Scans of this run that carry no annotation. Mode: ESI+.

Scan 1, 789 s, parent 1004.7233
527.3975,1000
857.3773,434
982.6177,386
818.9739,326
485.0306,309
987.9192,303
919.2536,281
661.3765,225
749.5892,212
636.1428,210
721.2676,186
731.3336,161
986.8084,154
840.5853,145
914.8604,143
712.5376,141
744.7397,136
583.2778,125
960.9818,119
693.1874,112
968.6693,110
944.8442,102
726.3658,98
888.4872,92
646.2049,58
902.7838,58
651.2330,43
595.4615,40
936.4294,32

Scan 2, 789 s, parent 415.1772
309.1636,1000
107.0255,760
159.0364,636
249.1130,580
219.1854,571
231.1022,309
201.1620,257
149.0000,182
189.0533,168
267.1350,144
213.1745,129
397.3586,118
171.1482,108
173.2053,83
160.9800,75
398.3446,70
265.1059,63
185.0348,62
119.0799,54
396.4289,53
187.1581,49
121.0832,33
143.1411,32
203.1566,29
179.0992,27
357.2737,26
354.6891,25
132.9794,25
367.3064,24
157.1709,24
183.1630,23
307.2020,22

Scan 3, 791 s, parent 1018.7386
958.5458,1000
955.5541,796
773.8564,417
716.2709,312
961.7924,298
663.4913,293
725.1061,240
639.4056,236
925.6615,233
637.3743,226
695.6097,223
693.5245,213
740.5127,203
960.6616,175
965.8502,169
936.9492,167
710.3721,165
733.3425,148
753.3578,143
640.3273,133
897.2812,120
677.5252,119
956.6607,117
779.7551,108
902.7537,107
959.2051,99
1001.6348,86
671.4532,82
655.5981,81
974.5478,66
832.6133,65
917.7665,63
843.5458,56
574.4520,55
972.8710,51
629.3025,46

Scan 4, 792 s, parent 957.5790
901.6257,1000
900.9825,832
669.5492,367
664.3895,326
899.4097,296
940.8173,254
585.3780,246
927.7861,227
603.1168,224
678.4839,216
403.1420,193
897.6808,180
939.6526,167
812.2754,141
650.9816,129
829.5598,127
640.4905,122
679.5037,115
387.7629,110
902.2751,106
537.0233,82
845.6877,77
451.2539,74
872.4698,73
889.4929,67
826.7570,64
840.0725,58
929.5681,55
661.7551,50
697.4191,50
930.3920,49
749.0587,43
731.8496,43
649.2191,42

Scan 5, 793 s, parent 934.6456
749.3589,1000
748.4592,523
731.5215,520
693.1953,465
899.7542,365
675.6158,221
637.3883,184
805.0463,176
527.4823,160
787.6036,157
860.9045,126
843.8765,121
805.8518,95
639.5330,60
861.6466,54
804.0609,51
471.3952,50
691.7000,48
581.2877,43
746.6975,37
750.8205,29
415.2935,29
834.6292,26
563.2325,21
583.5324,20

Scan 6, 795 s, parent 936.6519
751.5115,1000
750.5927,901
659.5495,866
661.5147,643
901.7780,633
733.5858,603
694.9197,559
732.6285,484
749.5637,469
806.7553,454
694.1175,454
637.5716,431
789.5788,351
807.4915,310
845.7300,251
528.2566,231
639.3366,222
581.3920,205
900.3240,199
527.3468,174
816.6692,170
529.5112,159
677.6334,154
638.2594,144
918.8447,134
752.6608,133
696.6691,132
748.4385,126
791.5869,124
718.6215,119
616.4518,113
472.1763,113
919.7728,111
676.1334,108
894.9322,104
675.5232,99

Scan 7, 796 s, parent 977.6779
920.5068,1000
657.4662,518
896.1899,497
917.5477,489
941.5936,464
685.4762,460
679.7989,450
791.7747,430
517.6656,341
647.4417,317
787.4610,309
640.8939,304
669.3088,303
843.7648,278
569.5024,257
641.5168,226
895.5471,201
605.4842,191
717.7096,186
676.6049,185
613.2815,166
835.2416,163
461.4193,159
914.8066,127
830.0319,117
448.1461,107
802.7759,101
649.5049,90
259.3211,89
631.4450,85
728.6404,82
601.5834,49

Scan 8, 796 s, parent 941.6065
662.4324,1000
663.4284,706
661.4254,394
632.3977,130
633.4516,117
641.5817,47
631.4727,43

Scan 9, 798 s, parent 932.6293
900.6316,1000
872.6719,839
897.8272,695
787.5280,677
916.9945,624
676.3784,470
672.7913,443
911.3675,369
782.9025,361
868.7897,345
845.9357,302
841.6468,301
820.6693,299
874.6818,296
691.0364,287
697.4996,255
850.9390,250
605.6510,246
597.3701,240
813.5500,230
856.3109,230
532.4913,218
217.2543,162
732.5867,161
810.7524,106
857.5408,95
640.2368,75
506.5473,73
858.3252,36

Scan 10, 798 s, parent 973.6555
915.5680,1000
450.8123,881
913.4529,636
904.9468,541
945.7014,499
857.5538,464
617.3765,415
943.2338,402
851.4363,392
833.9691,349
858.2820,341
898.5045,287
630.4061,273
559.5232,270
888.9765,269
912.6186,245
555.2713,215
855.5372,197
691.7011,188
891.6143,175
637.6841,143
548.5223,130
785.5388,123
910.0449,118
561.4191,103
417.3917,96
901.8760,91
931.6260,87
471.5656,73
826.5471,70
525.1302,59
695.0277,51

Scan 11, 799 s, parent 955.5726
899.6043,1000
843.5518,213
898.5721,117
897.7068,72
661.4844,42
887.4830,36
772.6519,35
927.5777,32
871.6022,32
919.7781,32
810.7181,31
657.6403,31
796.8995,30
815.6479,28
552.2081,27
924.3992,26
937.8937,26
893.9294,25
662.5615,24
870.5334,21

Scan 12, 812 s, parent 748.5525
522.3322,1000
184.0194,642
494.2935,455
504.3481,429
730.6406,161
476.3078,156
728.0669,24

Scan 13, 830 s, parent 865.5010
509.2134,1000
865.4949,730
463.2081,432
527.2216,61
481.3065,31
847.5709,27
510.2600,27

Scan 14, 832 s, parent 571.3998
554.3433,1000
511.4375,325
562.9721,298
535.7814,223
539.7603,209
372.2397,209
364.7189,198
431.3966,189
489.2677,148
552.9869,148
251.7598,137
437.3026,126
502.9675,123
512.9017,119
497.1556,117
195.1269,117
481.3716,113
303.1474,105
369.3560,105
513.5089,99
269.3385,97
333.3298,84
486.3765,77
556.4442,75
411.3075,74
339.3325,72
179.1134,67
510.4474,67
457.3932,66
490.2419,65
449.3553,63
464.2870,60
284.1767,59
438.3680,59
353.3922,56
447.2754,54

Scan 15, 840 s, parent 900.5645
842.6622,1000
840.6072,746
883.7209,525
883.0062,298
833.6196,257
579.3442,248
815.6255,237
759.9528,183
865.6905,183
219.2379,169
459.3651,162
738.9087,137
220.2299,135
689.6898,133
305.0129,131
881.6805,121
587.7528,117
447.1968,112
639.7554,110
264.1001,106
719.8449,102
385.1010,100
864.8105,89
819.1860,88
780.6129,84
289.2516,72
629.6169,72
572.7869,72
857.1746,63
557.3329,61
692.5590,60
286.9815,58
404.0873,55
802.7863,52
870.6046,51
810.2628,50

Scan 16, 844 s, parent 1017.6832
935.4828,1000
957.5606,792
959.6705,399
961.4242,371
930.1470,345
764.2899,257
559.3707,226
597.6151,221
418.9319,203
874.6921,189
724.7305,175
479.7429,171
455.2690,167
897.8344,158
577.3040,151
713.7594,135
289.2942,131
780.5142,126
728.0576,125
998.8825,112
674.8040,105
738.0806,103
813.5569,100
401.0111,72
677.8228,58
811.0335,44
762.6315,34

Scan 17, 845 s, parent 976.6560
623.2371,1000
457.2869,379
679.2712,297
622.4310,272
678.6504,252
569.3461,239
621.3166,144
735.5376,144
513.3293,138
734.7377,125
677.8582,113
563.2943,88
733.5901,68
731.4856,63
790.9663,50
625.4498,47
619.3096,46
681.4549,39
790.1190,31
675.4634,29
899.7552,25
676.6560,21
624.1700,21

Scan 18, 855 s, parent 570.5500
272.3306,1000
225.1760,625
553.4534,207
149.1562,122
496.6636,120
123.1075,103
135.1642,61
299.3303,58
121.0698,53
371.3728,43
158.1743,43
195.2062,38
153.0737,34
173.1599,34
125.1613,34
488.3065,32
137.1268,30
284.3216,29
260.9937,27
144.1663,22
243.2798,22

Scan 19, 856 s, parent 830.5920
645.6416,1000
571.6957,985
771.7820,852
570.5684,777
813.4810,634
547.5970,336
770.2764,285
743.6095,275
574.5430,246
523.4787,219
749.5032,187
623.6592,158
524.6749,156
812.1186,150
768.6996,145
663.6034,144
681.2460,138
208.1053,137
617.1088,125
481.4503,120
745.4832,118
689.5326,109
690.9518,101
714.2426,98
784.5392,95
712.3655,88
357.4202,87
761.1668,86
573.2863,81
601.5291,78
799.7256,78
741.7465,77
505.4252,75
772.6749,74
382.3508,72
394.7473,71

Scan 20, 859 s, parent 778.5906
184.0195,1000
185.0044,255
186.0494,101
760.8022,51

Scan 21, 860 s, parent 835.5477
266.0051,1000
570.5501,276
168.0278,228
120.9667,87
592.5326,61

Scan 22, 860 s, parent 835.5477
265.9420,1000
570.5645,453
690.4621,211
737.7128,73
592.6193,50
738.7958,25

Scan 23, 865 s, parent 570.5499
272.2509,1000
225.2046,423
254.2899,141
496.5887,115
553.4473,109
328.3624,100
135.0639,74
552.4136,66
123.1654,55
149.1661,47
371.1272,44
121.1526,43
137.1751,40
514.5262,31
281.1639,30
172.1927,29
223.1930,27
224.0447,25
165.1624,25
163.1314,23
485.3629,21

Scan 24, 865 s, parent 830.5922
772.6587,1000
812.8051,494
571.6064,486
645.5397,356
573.5485,331
283.0317,322
524.5617,284
265.9613,255
771.5480,228
570.6319,195
447.4803,194
582.5737,181
603.2533,172
773.4062,167
743.6914,165
523.4733,162
762.2832,160
270.8133,151
815.5274,135
811.6932,132
786.2961,126
685.5521,125
736.1905,118
366.6677,116
669.5256,111
179.1097,106
757.6921,105
652.0767,99
565.5231,96
505.3081,96
469.2924,93
804.1875,92
748.6877,87
517.6105,84
493.1982,83
643.6818,82

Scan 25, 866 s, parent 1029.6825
947.5410,1000
626.4691,617
695.6354,568
899.4668,539
993.6063,465
971.4988,431
886.6064,427
607.4926,380
445.2580,308
937.6437,273
921.6088,252
761.6672,251
999.5958,233
972.6942,221
929.4515,221
799.5692,217
879.5968,215
867.6433,212
955.5989,200
897.5563,177
595.4141,168
847.3549,164
1010.9272,156
910.4576,141
733.3873,137
851.3431,125
840.1653,123
985.6922,116
790.0979,112
969.5503,109
461.2321,104
774.4052,88
922.7723,84
673.7787,77
800.5617,40
943.3322,34

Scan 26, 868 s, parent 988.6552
635.1323,1000
691.1122,539
469.2399,352
581.3770,212
525.3214,196
747.1862,182
633.7411,168
689.8310,88
746.1841,74
693.3457,62
563.2531,52
803.3553,49
731.5650,36
744.7842,30
675.3997,28
691.9445,24
632.8109,23
637.3977,22

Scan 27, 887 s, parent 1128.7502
902.3871,1000
1093.1138,905
1068.6738,801
1070.4915,799
1043.2664,775
675.6137,488
1011.0416,480
958.2352,473
1084.7506,400
901.5058,384
894.0019,366
953.7078,355
398.2619,350
1046.8213,332
689.8058,320
1111.0466,314
1014.6841,306
408.8007,303
1055.7246,300
1046.1111,282
677.5246,268
942.9836,252
1095.2590,228
779.7955,215
772.0549,212
287.0301,200
1060.3933,195
777.6273,193
1072.4249,170
1092.3235,169
721.3734,141
1101.9895,134
502.3039,105
887.5636,101
988.4055,101
332.9003,93

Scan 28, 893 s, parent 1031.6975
971.5418,1000
911.3821,546
949.6710,422
1014.8387,411
1013.5149,389
915.7089,332
888.9518,268
946.2795,266
778.6974,258
804.3224,251
711.9377,238
957.7480,217
913.9880,188
985.2506,184
993.2847,166
926.5228,158
399.7155,142
651.7960,132
749.1138,132
927.7653,125
854.3618,119
641.3035,112
974.2983,102
996.6146,100
928.9891,98
984.6339,97
446.7468,94
995.9100,86
340.1710,85
972.2960,77
891.6912,73
707.3487,72
683.7003,62
789.7736,59
467.3862,44
950.7637,42

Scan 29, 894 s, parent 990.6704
637.0992,1000
693.2336,531
471.1844,345
692.3234,268
583.3238,259
527.2672,193
749.3959,158
748.7310,134
635.8713,104
563.2057,75
695.3972,58
635.1802,51
731.4487,47
805.3809,47
747.6566,44
619.3291,42
675.4370,41
639.3645,41
694.3002,29
804.1473,24
690.7939,24

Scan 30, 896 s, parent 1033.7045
975.3500,1000
943.3966,890
922.2532,682
951.9883,506
901.4910,495
974.1923,493
605.5343,477
1025.4600,445
951.3596,429
1014.2799,426
599.4150,406
919.6664,371
935.7788,360
913.1979,359
915.6732,354
526.6080,353
948.2869,326
989.9263,313
786.5809,311
652.4780,242
871.1177,231
819.5201,230
941.6877,219
880.4913,213
889.6289,211
638.1073,204
900.2169,203
965.4332,193
959.5412,152
773.6262,126
685.5931,125
755.1686,117
695.7922,114
521.2985,88
384.8698,81
997.8972,80

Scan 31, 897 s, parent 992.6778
638.2383,1000
639.2673,571
637.2792,570
695.2853,428
694.4146,373
693.4662,357
750.3223,212
528.2473,211
472.1818,196
471.2120,191
751.2882,188
584.3698,169
585.4063,128
527.3242,126
749.2837,123
473.2046,106
692.4758,105
583.4243,101
636.2369,99
529.2692,95
806.6467,89
733.5402,88
697.5350,77
807.4642,74
732.4263,60
677.3065,54
564.2928,53
696.5876,53
805.5350,51
640.4365,49
565.3572,40
621.4135,38
563.3131,31
635.1384,30
747.7821,30
676.6594,29

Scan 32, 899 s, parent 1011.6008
953.4576,1000
929.6015,171
955.5986,139
951.5628,111
926.2877,101
729.1664,99
900.5849,89
976.5460,67
651.5178,65
993.8965,64
868.5959,63
769.3271,61
733.5369,55
956.4210,49
996.7110,47
467.0797,40
975.4012,40
933.3632,34
722.4547,34
992.8085,34
904.5083,32
361.0055,30
974.5446,30
615.3565,30
914.9473,29
930.8617,29
787.3793,29
932.6955,28
899.4659,27
671.6591,26
961.5082,21

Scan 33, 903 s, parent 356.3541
356.3578,1000
339.3734,216
106.1346,151
263.2726,102
111.1430,87
279.3125,59
294.2595,36
337.3377,18
135.1188,11

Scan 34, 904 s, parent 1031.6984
973.7221,1000
1013.3699,899
859.6432,723
971.5576,659
1014.7933,567
657.2098,547
987.8810,387
879.6639,355
985.5329,347
969.7484,344
742.5748,317
424.8752,276
983.7709,258
902.5417,247
773.8862,246
627.6042,237
975.9307,234
964.3830,222
739.5411,207
804.6130,205
881.7366,203
659.6027,194
932.6652,192
950.3870,182
367.2459,161
811.5201,146
553.3472,118
396.9589,116
724.6288,113
855.7986,112
263.1080,95
690.1593,78
915.6123,78
311.3561,77
770.6940,74
967.6300,73

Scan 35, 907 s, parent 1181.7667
925.4217,1000
1099.6655,995
1164.9792,864
903.6558,774
641.5745,677
615.2032,613
565.2198,610
483.3430,555
897.4940,552
1069.3333,540
1065.0594,480
1091.1141,469
1123.7208,420
896.3907,398
1096.7258,397
839.0240,379
856.1112,378
587.0139,377
1146.1333,350
290.8598,341
934.6622,319
1121.7932,317
902.2446,315
944.1404,307
899.6745,293
887.7746,292
1105.8694,291
302.8859,265
919.4362,263
1137.5509,245
589.2878,242
1038.0095,195
881.5406,193
1166.9958,188
755.0011,184
1019.8514,172

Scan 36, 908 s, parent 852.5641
184.0743,1000
286.9920,212
765.4546,71
304.1912,37
490.2951,37
446.3000,36
621.4482,34
267.0188,34
118.0629,32
214.0503,30

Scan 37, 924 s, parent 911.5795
651.5696,1000
649.6076,647
650.6429,334
791.5325,306
826.4028,246
284.9985,161
647.7754,145
893.7538,141
648.5736,120
369.4027,112
894.8401,96
853.5192,92
268.9592,85
829.1240,81
882.7286,67
847.7818,66
795.6076,65
773.6596,63
629.5457,60
283.0687,57
701.4375,53
461.3135,50
665.7964,50
555.2713,49
893.0512,48
767.5536,45
295.3139,44
568.6120,37
303.1904,37
341.3111,36
621.2975,36
395.0717,34
741.4451,34
518.5638,33
496.3416,32
253.1697,31

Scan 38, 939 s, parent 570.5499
272.2680,1000
225.1855,453
254.2577,232
328.3306,149
496.5618,106
135.0613,100
149.0325,83
123.1229,69
137.0812,64
121.0477,62
553.3983,57
158.1919,43
125.0949,41
271.3307,40
207.2047,39
151.1030,37
172.1925,29
163.1479,24
283.2899,22

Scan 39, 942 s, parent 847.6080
509.2764,1000
829.3493,627
662.7648,493
735.6279,433
787.8268,403
283.0734,399
459.3434,377
788.6460,318
765.5378,216
491.4124,211
604.6875,194
485.5123,189
222.0749,170
830.0156,166
661.5398,162
506.3756,156
749.5430,153
463.3365,145
666.6565,145
745.7327,131
565.3252,129
647.5289,126
183.9634,124
473.4694,119
583.3256,117
743.8008,115
701.5231,114
795.7610,113
401.0861,112
663.9473,112
527.3334,107
497.1391,106
500.1177,102
507.2452,99
564.4199,95
766.2919,87

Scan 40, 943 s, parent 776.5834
522.3294,1000
504.3471,448
184.0069,369
717.4464,79
758.6884,66

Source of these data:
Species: Homo sapiens
MS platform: LTQ Orbitrap Velos
This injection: strain: HEK293T; time: 48 h; material: cells
Project: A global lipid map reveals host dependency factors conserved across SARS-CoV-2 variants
